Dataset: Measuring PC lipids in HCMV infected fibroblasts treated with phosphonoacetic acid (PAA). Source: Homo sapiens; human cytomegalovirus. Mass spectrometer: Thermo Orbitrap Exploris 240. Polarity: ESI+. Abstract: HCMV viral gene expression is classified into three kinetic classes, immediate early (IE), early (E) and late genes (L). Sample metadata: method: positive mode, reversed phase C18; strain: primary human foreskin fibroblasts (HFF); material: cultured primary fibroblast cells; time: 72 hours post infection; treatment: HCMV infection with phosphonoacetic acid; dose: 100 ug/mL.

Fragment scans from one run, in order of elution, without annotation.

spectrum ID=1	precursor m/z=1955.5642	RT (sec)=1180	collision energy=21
#MZ  intensity
1531.7122  89
1505.9811  100
1421.4746  84
1392.4894  93
980.4428  92
517.2148  88
449.7182  90
398.9398  83
299.6794  95
282.4820  78
232.5878  90
183.5825  76

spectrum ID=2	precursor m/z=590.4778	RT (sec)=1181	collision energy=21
#MZ  intensity
542.6514  12
330.8434  14
221.1766  12
214.9745  12
102.1277  100

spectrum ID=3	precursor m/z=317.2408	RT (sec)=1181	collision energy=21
#MZ  intensity
229.2753  7
152.1507  7
117.9805  8
102.1277  100

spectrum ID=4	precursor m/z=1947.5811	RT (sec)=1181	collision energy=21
#MZ  intensity
1397.4216  100
1255.7230  83
1127.8579  87
831.7858  88
763.4965  78
697.8048  88
664.6630  84
480.8954  83
245.8370  89
212.3072  71
202.8618  77
188.7145  79
168.0151  82

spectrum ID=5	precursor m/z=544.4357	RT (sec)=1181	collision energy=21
#MZ  intensity
269.6031  87
207.3715  80
176.7676  80
158.9643  100
94.6287  74
90.4532  94
86.9365  77
81.8221  78

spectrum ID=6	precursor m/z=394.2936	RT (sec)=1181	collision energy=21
#MZ  intensity
394.2990  48
374.7458  42
340.9841  45
277.9122  41
209.1171  100
182.1527  44
150.0268  53
116.1244  43
76.0505  43
54.0005  41
50.0675  40

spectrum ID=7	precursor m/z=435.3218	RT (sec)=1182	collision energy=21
#MZ  intensity
435.3242  100
422.7343  21
158.0376  21
118.8515  22
50.0701  21

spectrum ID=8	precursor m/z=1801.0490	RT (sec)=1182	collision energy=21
#MZ  intensity
1767.1869  100
1541.1199  92
1145.7081  86
1136.8342  98
611.4294  91
449.2299  88
416.5543  91
392.4470  84

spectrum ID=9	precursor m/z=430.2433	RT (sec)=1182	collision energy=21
#MZ  intensity
430.2425  82
327.7545  7
161.8407  7
158.9642  100
125.0134  7
118.0189  7
98.9843  8
64.9774  12
60.0809  17

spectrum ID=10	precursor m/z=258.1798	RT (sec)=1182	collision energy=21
#MZ  intensity
258.1790  100
196.0045  9
142.8686  3
102.1286  3

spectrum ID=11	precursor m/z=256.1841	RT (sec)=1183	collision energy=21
#MZ  intensity
256.1840  100
194.0092  4
174.1059  1
125.1074  1

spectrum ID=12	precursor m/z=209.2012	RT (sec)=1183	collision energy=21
#MZ  intensity
209.2010  100
149.0233  4

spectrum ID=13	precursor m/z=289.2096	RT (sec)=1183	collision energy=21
#MZ  intensity
261.2141  10
152.9469  8
88.1120  100
78.0797  11
63.9159  10

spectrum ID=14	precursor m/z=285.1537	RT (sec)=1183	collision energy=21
#MZ  intensity
285.1539  100
243.1070  80
241.0918  21
201.0602  65
199.0445  10
192.0543  8
159.0128  59
137.9525  8
116.9662  37
100.0684  8
84.0898  7
79.0373  10

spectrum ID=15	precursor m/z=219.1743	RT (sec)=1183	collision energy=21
#MZ  intensity
219.1742  100
203.0850  10
181.0656  2
66.9313  2

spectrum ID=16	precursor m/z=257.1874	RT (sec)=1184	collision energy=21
#MZ  intensity
257.1874  100
196.0053  1
195.0126  2
170.9491  1
150.9410  1
120.8466  1
78.9558  1

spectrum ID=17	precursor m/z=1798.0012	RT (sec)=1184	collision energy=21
#MZ  intensity
1437.2156  90
1374.7212  74
1327.1561  72
1205.6937  100
1021.4471  84
559.3344  74
422.1063  99
385.3700  72
357.7774  75
342.8305  91
330.7569  73
326.9123  71
177.6242  79
154.2928  91

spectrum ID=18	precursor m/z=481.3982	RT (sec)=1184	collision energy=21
#MZ  intensity
440.8484  4
423.8466  7
422.8387  59
381.8000  30
363.7896  100
319.8004  8
318.7915  19
283.1750  16
163.1774  4
133.0859  6

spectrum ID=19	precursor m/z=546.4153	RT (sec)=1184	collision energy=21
#MZ  intensity
479.3874  37
347.7362  40
305.0760  35
285.0612  36
264.8896  36
204.8084  34
182.9420  36
156.1382  100
121.1614  32
120.0062  35
88.8975  33

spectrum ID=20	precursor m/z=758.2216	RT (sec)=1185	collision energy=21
#MZ  intensity
758.2206  100
503.1061  8
475.0546  3
456.0980  3
429.0895  16
415.0361  12
406.1762  3
359.0278  16
355.0693  11
351.7355  3
341.0176  10
299.0617  24
281.0510  11
251.8053  3
239.0946  5
225.0425  5
221.0845  5
167.0555  4
149.0447  9

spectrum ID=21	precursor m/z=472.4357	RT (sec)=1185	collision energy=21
#MZ  intensity
320.9342  38
251.1655  35
176.8736  37
112.8499  34
102.1278  100
52.0403  32

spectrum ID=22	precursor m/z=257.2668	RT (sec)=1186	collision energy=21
#MZ  intensity
257.2669  100
196.0055  2
195.0125  2
184.7842  1
175.2061  1

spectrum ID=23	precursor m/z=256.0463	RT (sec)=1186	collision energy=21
#MZ  intensity
256.0461  100
194.0093  63
125.1075  9

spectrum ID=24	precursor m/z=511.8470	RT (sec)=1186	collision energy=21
#MZ  intensity
327.1991  81
244.1886  51
179.1616  54
133.0862  100

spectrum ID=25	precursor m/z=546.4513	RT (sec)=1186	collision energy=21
#MZ  intensity
389.2427  26
360.2161  27
338.1343  25
278.2467  24
233.8174  28
231.8564  25
221.1487  24
217.7480  29
175.7854  32
156.1385  100
133.0635  29

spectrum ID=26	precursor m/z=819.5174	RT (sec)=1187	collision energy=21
#MZ  intensity
802.0538  56
447.6721  56
297.9826  60
202.0366  53
156.1751  100

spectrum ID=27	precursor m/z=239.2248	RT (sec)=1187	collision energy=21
#MZ  intensity
119.9454  6
102.1277  100

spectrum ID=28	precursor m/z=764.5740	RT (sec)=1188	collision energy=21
#MZ  intensity
764.5737  37
102.1276  100

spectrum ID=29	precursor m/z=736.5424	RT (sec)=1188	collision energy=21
#MZ  intensity
736.5424  100
663.4553  16
638.6840  3
607.3905  11
560.2244  3
551.3280  9
495.2651  4
432.1946  3
355.2682  3
332.8248  3
290.7100  3
161.0367  3

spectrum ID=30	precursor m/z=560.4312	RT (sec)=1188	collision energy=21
#MZ  intensity
395.0084  55
237.0891  60
202.0901  89
170.1539  100
130.0384  57

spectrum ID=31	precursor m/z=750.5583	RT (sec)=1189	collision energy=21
#MZ  intensity
750.5580  60
203.0850  2
88.1120  100

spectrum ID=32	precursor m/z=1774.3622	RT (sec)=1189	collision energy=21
#MZ  intensity
1438.3866  100
627.3836  66
419.2257  77
318.9298  79
309.3891  68
280.7646  64
276.3323  76
237.7003  71
228.6971  64
168.1696  64

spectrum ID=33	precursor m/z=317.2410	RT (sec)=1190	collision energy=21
#MZ  intensity
102.1277  100
64.9395  8
50.0351  8

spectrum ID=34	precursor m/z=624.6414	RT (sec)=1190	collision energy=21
#MZ  intensity
624.6345  43
565.5657  14
513.2576  7
506.0255  6
393.4156  6
295.1033  10
225.0437  6
206.7589  6
88.1120  100

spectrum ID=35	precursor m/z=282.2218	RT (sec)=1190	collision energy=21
#MZ  intensity
282.2218  100
232.0242  5
172.1618  4
116.0973  4

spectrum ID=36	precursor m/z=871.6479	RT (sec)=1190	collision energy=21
#MZ  intensity
871.6475  11
767.1591  9
209.2011  100
156.1651  8
102.0448  9

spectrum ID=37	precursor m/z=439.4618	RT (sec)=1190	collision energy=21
#MZ  intensity
156.1124  84
77.8861  93
73.0520  100
60.8892  87

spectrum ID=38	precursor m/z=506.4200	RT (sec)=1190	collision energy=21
#MZ  intensity
409.7659  59
369.4527  58
342.3450  65
303.7032  67
287.6868  55
116.1071  100
96.0933  54
74.0814  55

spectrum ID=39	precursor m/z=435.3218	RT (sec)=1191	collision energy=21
#MZ  intensity
435.3249  100
270.6918  26
160.6385  26
124.0817  26
64.9778  27

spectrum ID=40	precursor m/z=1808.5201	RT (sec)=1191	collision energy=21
#MZ  intensity
1776.5902  90
1634.5485  100
933.5342  97
887.9770  95
882.0867  80
773.2912  84
583.0159  78
412.9001  73
399.7139  87
304.6366  98
204.8528  81
168.7386  75

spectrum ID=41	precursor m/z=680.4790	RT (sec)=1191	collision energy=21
#MZ  intensity
551.6500  36
448.8584  35
437.9561  35
262.3228  36
245.7513  36
88.1121  100

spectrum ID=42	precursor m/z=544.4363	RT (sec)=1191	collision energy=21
#MZ  intensity
488.4091  61
483.1769  55
327.1960  52
227.0832  100

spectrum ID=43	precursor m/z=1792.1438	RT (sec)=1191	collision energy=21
#MZ  intensity
1258.9014  91
1233.2172  98
793.2112  90
538.5775  100
362.9619  100
298.0989  96
189.2346  93

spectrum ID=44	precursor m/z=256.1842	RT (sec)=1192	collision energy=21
#MZ  intensity
256.1840  100
194.0092  4
125.1072  1
88.0756  1

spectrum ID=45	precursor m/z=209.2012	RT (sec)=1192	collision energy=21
#MZ  intensity
209.2010  100
203.0850  1
167.0336  1
149.0233  4

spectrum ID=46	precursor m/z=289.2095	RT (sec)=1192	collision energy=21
#MZ  intensity
254.0143  16
191.1283  14
128.8502  12
88.1120  100

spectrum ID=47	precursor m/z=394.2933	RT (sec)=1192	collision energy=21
#MZ  intensity
308.7077  39
226.0554  43
209.1173  100
151.0282  56
149.0236  43
96.0531  44
90.8774  34

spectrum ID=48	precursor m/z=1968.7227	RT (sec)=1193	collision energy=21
#MZ  intensity
1620.1620  81
517.6573  85
501.0871  93
459.8435  87
433.3930  100
287.7214  71
256.6104  79
218.5844  83

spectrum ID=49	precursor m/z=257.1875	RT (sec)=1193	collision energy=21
#MZ  intensity
257.1875  100
246.8836  1
195.0124  3
132.1553  1
114.9556  1

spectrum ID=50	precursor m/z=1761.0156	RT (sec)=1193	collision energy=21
#MZ  intensity
1247.7383  100
920.0403  97
602.2285  83
490.2224  93
490.0484  79
461.5243  99
420.1212  78
338.0083  89
161.2917  82
158.2599  78

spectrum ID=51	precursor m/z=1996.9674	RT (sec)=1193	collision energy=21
#MZ  intensity
1226.0994  93
935.5474  85
727.4464  84
699.0038  100
637.8710  100
552.4130  99
531.0111  81
363.7343  92
220.7507  80
207.7218  86
